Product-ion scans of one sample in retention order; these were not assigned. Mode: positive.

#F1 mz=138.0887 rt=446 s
77.0341 (8) / 91.0490 (5) / 93.0652 (12) / 94.0677 (5)
103.0502 (10) / 121.0594 (100) / 122.0626 (16)

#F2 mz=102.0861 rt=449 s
41.0352 (20) / 42.0303 (47) / 43.0508 (100) / 44.0538 (4)
61.0039 (7)

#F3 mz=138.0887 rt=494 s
77.0342 (7) / 91.0523 (6) / 93.0653 (15) / 103.0498 (5)
121.0591 (100) / 122.0613 (14)

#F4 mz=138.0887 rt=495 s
77.0328 (12) / 91.0491 (9) / 93.0651 (12) / 103.0494 (12)
121.0597 (100) / 122.0630 (11)

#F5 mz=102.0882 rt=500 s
41.0361 (19) / 42.0314 (49) / 43.0517 (100) / 61.0045 (9)

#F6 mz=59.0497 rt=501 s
40.4917 (100) / 41.0365 (41) / 42.0310 (18) / 44.0120 (19)

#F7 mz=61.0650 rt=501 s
40.4929 (100) / 40.7232 (7) / 41.0371 (26) / 41.3600 (6)
43.0518 (92) / 43.0995 (5) / 44.0544 (24) / 44.0775 (5)

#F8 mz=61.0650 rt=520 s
40.4943 (68) / 40.5121 (14) / 40.5329 (10) / 40.9966 (30)
41.0105 (20) / 41.0345 (23) / 43.0536 (100) / 43.0801 (20)
43.1120 (8) / 43.1593 (5) / 44.0128 (22) / 44.0590 (49)
48.4742 (31)

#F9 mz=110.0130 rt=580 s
42.0339 (7) / 49.0024 (100) / 50.9987 (5) / 68.9934 (77)
69.9934 (11) / 70.9936 (5) / 81.9352 (4) / 95.9514 (6)

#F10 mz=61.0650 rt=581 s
40.4942 (100) / 40.5468 (5) / 41.0370 (29) / 41.0552 (7)
43.0541 (33) / 43.2865 (6) / 43.3086 (9) / 56.9659 (10)

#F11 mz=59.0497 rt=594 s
40.4942 (16) / 40.5528 (1) / 41.0132 (4) / 41.0388 (12)
42.0354 (6) / 42.2497 (1) / 43.0175 (2) / 43.0589 (1)
44.0511 (1) / 54.0169 (5) / 59.0503 (100)

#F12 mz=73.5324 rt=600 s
41.0399 (10) / 42.0341 (100) / 42.9999 (4) / 43.0172 (7)
43.0606 (6) / 49.9821 (8) / 53.0179 (94) / 53.5226 (6)
54.0173 (6) / 55.0535 (7) / 55.0737 (5) / 56.0583 (38)
59.0489 (32)

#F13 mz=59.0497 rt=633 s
40.4940 (16) / 40.5349 (1) / 41.0410 (4) / 42.0327 (7)
43.0224 (2) / 43.0546 (3) / 43.0978 (1) / 44.0082 (2)
44.0245 (2) / 59.0500 (100)

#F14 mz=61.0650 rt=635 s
40.4959 (24) / 41.0403 (16) / 41.4931 (5) / 43.0264 (8)
43.0542 (100) / 43.1148 (5) / 43.3947 (7) / 44.0108 (31)
44.0616 (8)

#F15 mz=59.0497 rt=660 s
40.4931 (27) / 41.0386 (3) / 41.4919 (13) / 41.5492 (1)
42.0393 (6) / 42.0608 (2) / 43.0541 (10) / 59.0497 (100)

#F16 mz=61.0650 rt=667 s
40.4955 (89) / 40.5394 (5) / 41.0359 (13) / 41.0649 (4)
41.4012 (4) / 43.0554 (100) / 43.0868 (17) / 43.1136 (5)
47.0168 (26) / 47.0442 (8)

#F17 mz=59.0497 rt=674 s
40.4940 (7) / 41.0396 (11) / 42.0344 (4) / 43.0186 (2)
43.0558 (16) / 43.0930 (1) / 59.0494 (100)

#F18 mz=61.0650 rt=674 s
40.4947 (100) / 40.5473 (9) / 41.0437 (11) / 43.0551 (29)
43.2729 (11) / 43.2977 (4) / 44.0106 (7) / 52.2450 (5)
52.8425 (8) / 52.9020 (4)

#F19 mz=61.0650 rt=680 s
40.4938 (77) / 40.5354 (7) / 40.8340 (5) / 41.0396 (24)
43.0546 (100) / 43.1130 (6) / 59.1846 (5)

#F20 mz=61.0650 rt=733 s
40.4949 (99) / 40.5344 (15) / 41.0419 (19) / 43.0543 (100)
43.0895 (6) / 44.0093 (13) / 54.0993 (4)

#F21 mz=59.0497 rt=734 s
40.4953 (15) / 40.5260 (2) / 41.0371 (4) / 42.0307 (1)
43.0187 (7) / 43.0535 (10) / 59.0497 (100)

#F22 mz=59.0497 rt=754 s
40.4923 (11) / 40.5139 (3) / 41.0104 (4) / 41.0405 (17)
42.0366 (5) / 42.4944 (6) / 43.0143 (2) / 43.0327 (1)
43.0563 (9) / 44.0578 (2) / 44.9442 (2) / 59.0498 (100)

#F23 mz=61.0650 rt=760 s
40.4950 (39) / 40.5238 (6) / 40.5533 (5) / 43.0542 (100)
43.1113 (12) / 44.0602 (11) / 58.4288 (6) / 61.0623 (13)

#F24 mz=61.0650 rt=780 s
40.4949 (100) / 40.5365 (7) / 40.5527 (5) / 40.8142 (5)
40.9942 (15) / 41.0105 (7) / 41.0399 (4) / 41.3111 (4)
43.0543 (34) / 44.0564 (7)

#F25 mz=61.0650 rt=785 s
40.4943 (56) / 40.6193 (13) / 41.0385 (53) / 41.0646 (12)
41.1153 (6) / 43.0556 (100) / 43.1497 (5) / 43.2522 (5)
44.0108 (56) / 44.0549 (28) / 46.5094 (5)

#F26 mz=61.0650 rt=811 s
40.4956 (100) / 40.5512 (9) / 42.0332 (15) / 43.0197 (16)
43.0530 (55) / 43.0858 (6) / 43.2950 (4) / 44.0110 (21)

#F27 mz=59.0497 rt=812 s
40.4944 (12) / 40.5237 (2) / 41.0405 (7) / 42.0320 (3)
43.0561 (4) / 43.0831 (1) / 59.0495 (100)

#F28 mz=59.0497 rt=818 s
40.4947 (24) / 40.5532 (1) / 41.0396 (10) / 42.0345 (8)
43.0195 (5) / 43.0537 (3) / 44.0138 (4) / 44.4564 (1)
59.0496 (100)

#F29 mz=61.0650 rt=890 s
40.4941 (100) / 40.8253 (7) / 41.0409 (9) / 43.0135 (13)
43.0542 (100) / 43.3811 (7) / 56.9635 (37) / 56.9893 (8)

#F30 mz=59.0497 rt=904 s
40.4940 (22) / 40.5683 (1) / 41.0443 (4) / 41.4906 (6)
42.0331 (5) / 43.0163 (9) / 59.0500 (100)

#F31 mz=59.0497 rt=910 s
40.4948 (35) / 40.5515 (2) / 40.9940 (3) / 41.0395 (13)
42.0340 (8) / 43.0166 (2) / 43.0517 (4) / 59.0498 (100)

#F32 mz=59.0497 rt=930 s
40.4935 (12) / 40.5205 (2) / 41.0403 (16) / 42.0327 (1)
43.0168 (3) / 43.0532 (6) / 44.0558 (2) / 44.0667 (1)
59.0500 (100)

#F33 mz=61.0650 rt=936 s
40.4923 (50) / 40.5131 (11) / 40.5447 (5) / 40.9676 (4)
41.0411 (47) / 41.0875 (8) / 41.3301 (7) / 42.4925 (20)
43.0186 (13) / 43.0530 (100) / 43.3694 (10) / 43.3895 (6)
43.4556 (8) / 44.0164 (36) / 44.0573 (9) / 44.0728 (4)

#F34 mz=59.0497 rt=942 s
40.4944 (34) / 40.5292 (3) / 40.5530 (2) / 41.0378 (13)
42.0335 (9) / 43.0203 (3) / 59.0483 (100)

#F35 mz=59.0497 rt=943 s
40.4947 (12) / 40.5347 (2) / 41.0390 (18) / 43.0536 (8)
44.0524 (1) / 59.0498 (100)

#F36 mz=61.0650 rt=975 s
40.4932 (60) / 40.5145 (13) / 43.0540 (100) / 43.0938 (7)
43.4079 (7) / 43.5109 (12) / 43.5308 (4) / 44.3523 (6)

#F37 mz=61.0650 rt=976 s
40.4951 (100) / 40.5346 (14) / 40.5713 (6) / 41.0363 (55)
41.4901 (14) / 41.5186 (5) / 43.0529 (69) / 43.1448 (7)
43.5217 (7) / 44.2586 (15) / 44.3124 (7)

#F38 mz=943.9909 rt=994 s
136.0613 (20) / 138.0440 (6) / 200.9560 (8) / 215.8078 (6)
276.0828 (7) / 376.7173 (7) / 383.8687 (5) / 562.3486 (10)
593.0543 (5) / 612.0571 (13) / 642.7462 (9) / 683.6965 (5)
744.3564 (5) / 744.6263 (7) / 757.8090 (9) / 790.8732 (6)
808.9910 (9) / 818.0602 (7) / 822.6731 (7) / 855.2339 (7)
889.6053 (6) / 943.9922 (100)

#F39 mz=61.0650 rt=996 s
40.4963 (100) / 40.5294 (12) / 43.0193 (17) / 43.0540 (58)
44.0134 (20) / 52.8604 (5)

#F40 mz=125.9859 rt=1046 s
40.9699 (11) / 42.0347 (11) / 49.0008 (14) / 68.9874 (11)
78.0199 (8) / 80.9363 (5) / 84.9593 (100) / 86.0088 (11)
98.0657 (5) / 98.9533 (4) / 108.0423 (9) / 109.0492 (5)

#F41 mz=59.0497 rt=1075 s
40.4957 (32) / 41.0388 (5) / 42.0331 (5) / 59.0491 (100)

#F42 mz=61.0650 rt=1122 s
40.4956 (44) / 42.4908 (12) / 43.0543 (100) / 44.0103 (17)

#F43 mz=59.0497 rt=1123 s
40.4949 (13) / 41.0374 (14) / 43.0209 (1) / 43.0597 (4)
43.0809 (2) / 48.9993 (1) / 59.0499 (100)

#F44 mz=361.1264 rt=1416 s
91.0521 (6) / 137.0569 (100) / 137.1587 (5) / 138.0594 (11)
165.0515 (12)

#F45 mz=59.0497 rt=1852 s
41.0384 (13) / 41.0705 (3) / 41.0928 (2) / 41.3423 (2)
42.0324 (2) / 42.6754 (2) / 43.0174 (2) / 43.0573 (7)
54.1508 (2) / 59.0495 (100)

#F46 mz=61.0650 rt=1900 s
41.0550 (6) / 43.0546 (100) / 43.0870 (6) / 43.1102 (6)
43.2531 (18) / 44.0145 (7) / 44.0662 (6) / 44.3996 (15)
47.2243 (6)

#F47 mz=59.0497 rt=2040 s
41.0378 (16) / 41.0784 (1) / 42.0333 (4) / 42.0596 (2)
43.0191 (25) / 43.4886 (4) / 43.5466 (1) / 43.8156 (2)
43.8909 (1) / 55.2227 (1) / 59.0494 (100)

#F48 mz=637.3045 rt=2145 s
441.2582 (4) / 475.2773 (6) / 489.2910 (12) / 525.1815 (11)
533.3157 (16) / 534.3203 (4) / 547.3364 (25) / 548.3390 (5)
581.2424 (19) / 581.3608 (100) / 582.2435 (9) / 582.3584 (30)
621.3889 (5) / 637.3047 (4)

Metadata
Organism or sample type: Fraxinus excelsior
Instrument: 6520 Q-TOF LC/MS (Agilent)
This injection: health: high susceptibility to ash dieback; extract: 80% methanol; material: leaf; genotype: tree genotype I
Study: MetaboLights MTBLS372 - GNPS Metabolomic profiling of Fraxinus excelsior genotypes tolerant or susceptible to ash dieback disease reveals changes in iridoid glycosides
